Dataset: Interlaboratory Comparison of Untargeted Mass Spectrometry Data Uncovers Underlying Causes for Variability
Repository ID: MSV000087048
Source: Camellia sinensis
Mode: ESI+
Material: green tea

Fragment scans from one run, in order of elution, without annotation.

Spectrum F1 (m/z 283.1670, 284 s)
177.089 100
178.091 11
207.099 21
208.102 3
253.143 3

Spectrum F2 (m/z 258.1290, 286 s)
136.932 40
162.056 10
174.091 7
174.129 11
184.113 7
188.071 6
201.077 5
202.087 8
202.124 29
212.108 19
213.110 5
229.134 8
230.118 100
231.119 17

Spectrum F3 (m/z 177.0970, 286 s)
56.964 8
69.046 22
93.975 9
97.994 12
98.963 100
98.986 51
118.090 9
118.920 7
123.069 12
136.931 9
137.964 11
138.965 6
139.991 12
149.026 7

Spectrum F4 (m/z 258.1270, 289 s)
118.922 7
136.932 100
154.943 5
177.959 10
195.013 5
196.006 13
230.117 6

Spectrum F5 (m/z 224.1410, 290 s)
58.065 4
79.051 4
79.059 3
93.071 34
97.971 7
101.951 7
119.051 4
121.065 33
122.071 3
137.964 3
141.959 4
165.056 100
166.058 10
182.962 4

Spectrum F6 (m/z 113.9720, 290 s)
59.073 45
69.036 15
74.004 6
74.990 17
77.037 100
89.034 7
91.002 8
98.091 17
98.986 18
102.953 8
113.969 7

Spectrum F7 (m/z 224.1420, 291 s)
58.066 3
79.054 5
91.054 4
93.071 29
97.969 9
101.948 7
119.048 4
121.065 29
122.071 3
141.937 4
141.959 3
165.056 100
166.059 8
182.964 3

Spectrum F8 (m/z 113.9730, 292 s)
58.059 26
58.065 85
59.073 61
69.033 32
74.102 36
75.029 20
77.040 100
79.056 19
83.993 24
85.047 26
91.004 18
91.056 28
98.986 26
99.068 31

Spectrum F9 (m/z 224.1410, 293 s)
79.055 6
91.054 2
93.070 36
94.075 2
97.970 10
101.950 10
119.049 3
121.065 25
122.070 2
137.963 2
141.959 7
165.056 100
166.060 8
182.961 2

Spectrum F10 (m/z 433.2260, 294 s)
111.045 7
155.071 100
156.075 10
173.082 29
174.085 2
199.097 3
217.108 33
218.112 4
261.134 6
345.154 6
389.181 31
390.183 7

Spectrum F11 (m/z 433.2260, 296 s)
111.045 4
155.071 100
156.075 8
173.081 29
174.087 2
199.098 3
217.107 30
218.112 2
261.134 6
345.156 5
389.181 29
390.181 7

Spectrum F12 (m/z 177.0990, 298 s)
98.962 100
98.986 51
109.971 10
118.082 17
118.091 10
121.065 11
135.116 19
136.931 20
137.966 9
139.990 16
149.022 16
162.058 31
163.056 9
163.114 14

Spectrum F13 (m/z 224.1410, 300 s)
60.081 6
79.055 10
91.053 4
93.070 35
94.075 2
97.971 3
101.951 7
119.052 5
121.065 26
137.965 5
138.974 5
141.935 3
165.055 100
166.059 9

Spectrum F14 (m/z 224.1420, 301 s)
58.065 4
79.056 6
91.056 2
93.071 37
97.969 5
101.949 9
102.926 2
119.051 3
121.066 30
122.071 3
141.935 3
165.055 100
166.061 10
182.966 2

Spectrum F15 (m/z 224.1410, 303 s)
58.065 3
79.055 7
93.071 31
94.074 4
97.970 5
101.950 9
119.048 5
121.065 32
137.964 3
138.965 3
141.940 3
165.055 100
166.060 10
182.958 3

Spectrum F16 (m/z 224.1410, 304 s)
58.064 5
60.082 2
79.054 5
91.054 2
93.071 30
97.970 3
101.953 5
119.050 6
121.066 29
138.973 2
142.978 2
165.056 100
166.058 11
182.961 3

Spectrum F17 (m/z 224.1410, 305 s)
79.054 9
91.054 4
93.070 39
97.970 6
101.951 9
119.050 7
121.066 32
138.972 3
141.959 5
149.026 5
165.056 100
166.051 5
166.059 9
182.962 3

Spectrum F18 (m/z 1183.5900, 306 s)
625.159 100
626.161 20
1013.635 5

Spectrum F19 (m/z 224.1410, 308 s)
58.065 3
60.082 3
79.054 6
91.057 3
93.071 28
97.969 6
101.950 8
102.926 3
119.049 4
121.065 25
141.960 3
165.056 100
166.058 9
182.966 3

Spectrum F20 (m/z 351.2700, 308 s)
95.088 14
135.118 24
147.081 12
147.114 13
147.124 13
149.133 17
159.117 10
161.134 25
175.151 17
185.133 16
241.190 14
241.201 22
259.205 100
260.209 21

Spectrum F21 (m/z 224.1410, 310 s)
58.065 5
60.080 4
79.054 5
93.071 30
94.074 3
97.969 5
99.971 3
101.950 3
119.051 5
121.065 28
122.068 4
141.957 4
165.056 100
166.059 8

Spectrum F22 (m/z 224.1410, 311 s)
79.054 9
91.056 3
93.070 32
94.074 3
97.969 6
101.951 6
119.049 3
121.066 31
122.068 4
137.965 3
165.056 100
166.059 9
182.964 3
187.132 15

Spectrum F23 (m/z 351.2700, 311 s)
95.088 9
121.102 11
133.102 12
135.117 15
145.101 10
147.117 25
159.118 13
161.133 23
171.119 9
175.148 14
231.210 11
241.195 42
259.206 100
260.205 17

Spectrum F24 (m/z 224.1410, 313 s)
60.082 7
79.054 9
93.070 34
97.970 6
101.950 7
121.066 32
164.116 6
165.055 96
166.057 11
169.120 13
182.126 23
186.130 8
187.132 100
205.145 7

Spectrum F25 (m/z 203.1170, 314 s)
104.058 47
119.050 54
120.955 45
121.101 66
122.965 100
124.967 52
135.078 50
145.100 60
147.090 70
147.116 43
161.980 49
163.113 56
165.913 61
185.132 50

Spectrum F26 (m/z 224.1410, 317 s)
58.064 6
79.054 5
93.070 33
95.087 5
97.969 5
101.951 6
109.103 4
119.050 4
121.066 30
165.056 100
166.052 4
166.060 9
175.148 4
182.958 4

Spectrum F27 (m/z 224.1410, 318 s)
58.066 4
79.055 8
93.070 32
95.086 5
97.968 5
101.952 7
119.051 5
121.066 24
122.068 5
137.965 3
165.056 100
166.060 10
175.150 5
182.962 3

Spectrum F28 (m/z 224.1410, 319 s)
58.067 3
60.081 4
79.054 10
93.070 35
95.087 6
97.970 6
101.951 10
102.924 2
109.103 4
119.050 4
121.066 34
165.055 100
166.059 9
175.155 3

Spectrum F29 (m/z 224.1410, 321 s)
58.065 6
79.054 7
83.086 4
93.072 32
95.086 5
97.969 4
101.950 6
109.103 3
121.065 31
137.965 3
165.056 100
166.059 11
175.148 4
182.959 3

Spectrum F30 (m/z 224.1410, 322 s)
79.055 7
91.054 4
93.071 34
95.086 6
97.970 6
101.950 6
109.103 4
119.048 4
121.066 27
122.070 4
137.964 3
165.055 100
166.058 8
175.147 6

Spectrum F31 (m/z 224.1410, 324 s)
58.065 4
79.056 7
93.071 39
95.087 5
97.969 4
101.950 10
102.925 4
121.066 31
165.056 100
166.059 14
175.148 5
207.032 44
208.033 12
209.030 10

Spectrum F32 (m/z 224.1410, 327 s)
58.065 4
79.055 8
91.054 3
93.071 34
97.970 3
101.950 8
119.051 5
121.066 32
137.969 3
138.970 3
141.937 3
165.056 100
166.059 7
207.033 8

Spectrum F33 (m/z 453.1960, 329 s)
111.045 4
149.024 6
155.071 100
156.074 10
193.050 40
194.053 5
237.076 55
238.079 7
281.103 22
347.113 5
365.124 16
409.150 81
410.153 19
411.154 4

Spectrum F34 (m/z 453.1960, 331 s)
83.050 4
149.021 8
155.070 100
156.076 7
193.050 32
237.076 48
238.075 6
281.100 16
347.114 7
365.120 19
409.150 73
410.153 12
411.158 4
437.349 4

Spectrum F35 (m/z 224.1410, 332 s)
61.040 3
83.086 12
93.071 7
100.113 100
101.116 6
121.065 7
143.119 30
144.120 3
165.055 22
166.059 2

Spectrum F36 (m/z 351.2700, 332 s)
121.102 11
133.102 14
135.118 16
147.117 20
149.132 11
159.117 8
161.132 21
163.146 7
175.148 10
185.131 7
231.211 9
241.196 33
259.206 100
260.211 20

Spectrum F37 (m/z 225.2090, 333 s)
61.040 3
83.086 10
93.071 4
100.113 100
101.116 6
121.066 4
143.119 28
144.122 2
165.055 11

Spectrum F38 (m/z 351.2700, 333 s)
121.102 11
133.102 13
135.118 15
145.101 8
147.118 19
149.133 11
159.118 7
161.133 19
171.117 7
175.149 8
231.209 9
241.196 22
259.207 100
260.209 18

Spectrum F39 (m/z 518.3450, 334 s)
104.108 47
153.019 5
184.074 100
217.056 6
273.186 6
288.102 5
307.236 5
349.293 7
351.136 6
419.332 7
427.185 6
474.042 6
500.311 31
501.312 11

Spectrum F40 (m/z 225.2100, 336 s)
58.064 5
79.055 4
83.086 9
91.058 4
93.070 25
100.113 82
101.115 5
101.952 12
102.926 4
121.067 20
122.069 5
143.118 17
165.056 100
166.059 18

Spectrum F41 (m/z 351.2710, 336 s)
119.087 8
121.102 13
133.102 17
135.118 24
147.117 26
149.134 15
159.119 9
161.133 25
173.133 8
175.150 19
231.213 9
241.194 34
259.205 100
260.210 31

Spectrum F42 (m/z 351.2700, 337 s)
119.086 7
121.102 10
133.101 13
135.118 14
147.117 21
149.133 14
159.119 9
161.133 20
173.133 8
175.148 11
231.211 12
241.195 32
259.206 100
260.208 21

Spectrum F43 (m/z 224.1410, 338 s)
58.065 3
79.054 7
91.055 4
93.071 35
97.969 3
100.113 20
101.951 4
119.051 4
121.065 25
141.936 3
143.118 5
165.056 100
166.059 10
179.149 4

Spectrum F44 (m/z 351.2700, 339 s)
119.086 9
121.101 11
133.102 12
135.119 16
147.118 24
149.134 13
159.117 8
161.134 18
175.149 12
185.134 8
231.211 11
241.196 34
259.206 100
260.209 19

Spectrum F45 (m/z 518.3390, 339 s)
104.106 17
183.117 9
184.073 53
211.150 14
227.189 8
229.152 10
251.166 12
401.320 12
419.330 18
478.164 7
479.150 100
480.159 29
500.309 12
501.314 8

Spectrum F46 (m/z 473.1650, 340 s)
149.025 8
193.050 5
341.066 19
342.070 3
385.093 42
386.094 10
429.119 100
430.122 27
431.124 5

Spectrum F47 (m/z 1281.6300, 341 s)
163.055 7
339.091 8
419.329 12
489.370 11
495.343 6
507.374 7
625.156 100
626.140 8
626.164 25
679.419 54
680.399 7
680.436 10
681.419 7
683.418 7

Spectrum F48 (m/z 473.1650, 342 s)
149.025 9
193.051 6
341.065 17
342.069 3
385.092 41
386.095 8
429.118 100
430.123 22
431.124 4

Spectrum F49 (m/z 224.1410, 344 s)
58.065 5
79.055 7
93.070 29
94.075 3
97.970 4
100.113 14
101.951 10
119.049 7
121.065 29
122.069 3
138.971 3
143.119 4
165.055 100
166.059 8

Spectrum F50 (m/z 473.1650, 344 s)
153.019 9
233.225 7
234.909 9
335.261 16
341.059 23
385.089 39
385.107 11
386.092 8
427.358 8
429.118 100
430.126 35
431.130 9
455.312 8
455.362 8

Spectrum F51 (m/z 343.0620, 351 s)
173.142 2
240.232 100
241.239 20
253.110 5
313.034 14
328.022 17
329.023 3

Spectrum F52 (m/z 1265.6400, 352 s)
163.060 54
309.084 31
339.094 83
407.331 49
419.331 53
425.342 35
437.342 93
455.351 33
479.352 35
497.362 100
498.366 33
515.372 43
555.383 28
673.397 28

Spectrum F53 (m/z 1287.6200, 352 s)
163.060 6
419.328 8
537.389 5
597.414 6
625.157 100
626.163 24
627.165 10
685.406 17
686.415 10

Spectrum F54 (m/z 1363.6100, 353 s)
163.061 41
309.081 30
339.092 100
407.331 46
419.332 51
425.339 33
437.340 59
449.340 29
455.350 26
497.364 86
498.364 29
515.371 46
537.372 24
585.390 25

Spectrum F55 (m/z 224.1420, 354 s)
58.064 3
60.079 3
79.055 7
91.052 2
93.070 30
100.112 7
101.952 5
119.050 3
121.066 28
122.070 4
137.966 3
165.055 100
166.059 10
182.965 2

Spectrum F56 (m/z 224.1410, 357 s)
58.065 3
60.082 2
79.055 8
91.054 3
93.071 34
94.071 2
100.114 6
101.952 5
102.926 3
119.050 6
121.066 32
122.069 4
165.055 100
166.059 9

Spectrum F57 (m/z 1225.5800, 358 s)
163.061 37
295.104 16
309.081 25
321.081 19
339.091 58
401.321 17
419.334 30
437.340 15
489.374 100
490.374 40
507.382 67
508.385 23
579.401 22
683.409 16

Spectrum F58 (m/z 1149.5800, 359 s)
97.027 10
183.117 12
291.067 9
419.339 23
421.352 15
437.344 10
493.115 85
555.403 11
679.420 100
680.418 34
681.414 9
681.441 10
683.404 9
904.344 13

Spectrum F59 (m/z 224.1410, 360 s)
58.064 3
79.054 12
91.055 3
93.071 32
97.969 2
101.951 4
102.928 2
119.043 3
121.066 26
122.072 3
137.967 3
165.055 100
165.126 2
166.058 9

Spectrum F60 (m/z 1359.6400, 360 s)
295.101 9
335.092 9
339.095 13
419.327 7
437.339 12
455.346 7
479.353 11
497.360 11
555.385 7
655.168 100
656.169 22
657.165 14
727.415 24
728.420 7

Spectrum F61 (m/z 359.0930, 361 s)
328.058 56
329.032 5
329.062 10
344.053 100
345.055 16

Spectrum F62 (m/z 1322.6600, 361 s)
131.049 66
163.061 48
339.092 60
401.318 36
407.328 35
419.331 80
479.353 28
537.373 94
538.376 42
555.383 100
556.386 51
627.405 29
731.411 53
732.419 36

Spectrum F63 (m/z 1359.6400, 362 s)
131.049 33
163.060 19
295.106 20
339.096 86
419.330 100
437.344 38
455.354 58
479.356 42
497.338 48
497.367 52
515.376 23
555.375 18
556.395 23
655.170 34

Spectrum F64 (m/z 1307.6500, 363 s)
131.050 41
163.061 33
201.127 22
339.093 54
401.320 21
407.332 25
419.331 48
537.373 62
538.376 25
555.384 100
556.387 45
627.404 21
731.414 57
732.417 32

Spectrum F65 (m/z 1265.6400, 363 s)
163.060 42
229.156 16
273.057 15
339.091 59
401.317 21
419.332 86
420.335 24
437.342 100
438.347 45
455.352 62
456.354 16
479.355 40
497.364 75
498.363 25

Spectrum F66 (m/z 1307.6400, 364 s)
131.050 42
163.060 32
295.102 20
307.080 19
339.092 47
407.331 19
419.330 52
537.373 61
538.376 24
555.383 100
556.387 41
627.404 21
731.415 64
732.419 37

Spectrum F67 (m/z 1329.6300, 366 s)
163.060 6
419.328 15
625.157 100
626.159 25
727.419 59
728.421 24
729.417 7

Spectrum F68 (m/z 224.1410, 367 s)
60.081 2
79.055 8
91.056 2
93.070 38
100.113 5
101.951 8
102.923 2
119.052 4
121.065 23
137.964 3
141.935 2
165.056 100
166.060 11

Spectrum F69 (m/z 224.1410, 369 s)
58.065 3
79.054 6
91.056 3
93.070 35
94.074 2
100.113 4
101.951 5
119.050 7
121.065 22
122.070 3
137.967 3
141.935 2
165.055 100
166.059 12

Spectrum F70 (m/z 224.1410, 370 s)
58.066 3
60.081 4
79.055 6
93.070 34
94.072 2
100.112 5
101.950 9
119.049 3
121.065 30
138.973 2
165.055 100
166.059 11
182.961 3

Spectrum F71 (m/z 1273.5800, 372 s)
131.050 29
163.062 42
339.092 51
401.320 31
419.331 65
420.336 18
437.342 18
449.341 20
479.350 20
537.372 100
538.374 40
555.383 67
556.385 29
731.417 23

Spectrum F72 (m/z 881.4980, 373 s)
131.050 39
189.167 19
191.180 26
229.158 24
401.321 36
419.327 100
420.333 30
437.343 23
479.355 31
595.359 38
595.383 21
596.368 30
613.375 70
881.507 41

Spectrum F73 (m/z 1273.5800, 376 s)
131.049 20
163.062 37
339.091 49
419.333 56
479.348 17
497.363 15
537.377 100
538.375 56
539.386 14
555.386 89
556.393 22
557.393 18
731.404 29
893.478 17

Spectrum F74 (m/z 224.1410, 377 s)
60.082 4
79.057 10
91.053 4
93.070 25
100.113 6
101.950 9
102.926 3
119.051 5
121.066 26
137.965 3
165.055 100
166.058 9
182.961 5
209.133 3

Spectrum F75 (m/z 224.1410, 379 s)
58.066 3
60.081 3
79.055 5
93.071 30
99.970 3
100.111 6
101.951 3
102.926 2
119.048 2
121.065 30
138.973 3
165.055 100
166.059 8

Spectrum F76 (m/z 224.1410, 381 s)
58.064 4
60.082 3
79.056 6
93.071 28
94.072 4
100.113 4
101.950 7
102.928 2
119.050 5
121.065 31
137.966 3
141.936 2
165.055 100
166.060 11

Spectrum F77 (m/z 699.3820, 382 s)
184.073 100
659.139 20
682.401 90
682.428 24
683.413 45

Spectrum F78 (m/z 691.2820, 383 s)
691.257 100
691.336 1

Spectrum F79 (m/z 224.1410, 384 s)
58.065 3
60.079 6
79.054 7
93.071 38
94.076 4
99.970 3
100.113 4
101.950 6
102.926 3
119.047 4
121.065 32
137.966 5
165.055 100
166.059 11

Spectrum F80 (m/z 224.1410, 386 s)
58.065 4
60.081 6
79.055 11
93.071 44
100.112 3
101.951 8
102.928 4
119.049 5
121.065 33
122.066 2
137.968 3
165.056 100
166.058 14
186.184 5

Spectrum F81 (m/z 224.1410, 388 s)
58.066 3
60.081 6
79.055 9
91.054 3
93.070 26
94.074 4
100.112 5
101.951 5
102.925 4
119.051 4
121.066 35
141.937 3
165.055 100
166.059 12

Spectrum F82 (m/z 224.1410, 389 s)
60.080 9
79.055 8
93.071 41
94.072 3
100.113 8
101.952 7
119.049 7
121.065 37
122.071 4
137.966 3
138.971 3
141.934 4
165.055 100
166.057 11

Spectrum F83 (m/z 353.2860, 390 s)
81.070 10
95.086 10
109.102 10
121.102 9
123.118 9
135.118 12
149.133 12
163.148 9
173.133 10
187.149 7
243.211 20
261.222 100
262.225 22
335.257 8

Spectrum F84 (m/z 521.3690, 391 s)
125.096 21
147.117 16
161.131 13
171.103 55
227.130 32
241.195 25
245.138 94
246.145 17
259.206 100
260.209 20
333.243 73
334.246 28
503.337 45
504.339 13

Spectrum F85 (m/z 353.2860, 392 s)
81.070 10
95.086 10
109.102 9
121.102 10
123.117 9
135.118 12
149.133 11
159.117 8
161.132 7
163.148 9
173.134 9
243.211 21
261.222 100
262.225 20

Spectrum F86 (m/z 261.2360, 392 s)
93.072 17
95.086 9
107.085 12
118.921 10
119.051 15
119.085 8
121.104 11
135.118 15
136.932 100
140.927 12
149.135 10
163.150 15
219.172 9
243.213 20

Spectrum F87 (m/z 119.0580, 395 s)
58.065 18
59.071 24
74.062 8
77.039 100
77.050 17
79.016 59
80.038 12
82.055 27
91.053 83
92.048 28
93.074 36
103.052 31
105.068 14
109.923 12

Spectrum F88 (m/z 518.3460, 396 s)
86.097 2
104.108 62
105.111 5
184.074 100
185.078 6
258.112 2
335.258 2
500.314 25
501.318 7

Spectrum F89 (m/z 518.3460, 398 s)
104.108 65
105.110 4
184.074 100
185.076 7
258.105 2
335.258 3
500.314 25
501.318 8

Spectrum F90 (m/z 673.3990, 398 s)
177.089 2
207.100 29
208.102 3
283.152 100
284.155 16
329.194 2
359.204 37
360.207 5

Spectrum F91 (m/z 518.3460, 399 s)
86.097 2
104.108 54
105.109 3
184.074 100
185.078 5
261.223 2
335.257 8
500.314 21
501.310 4
501.332 3
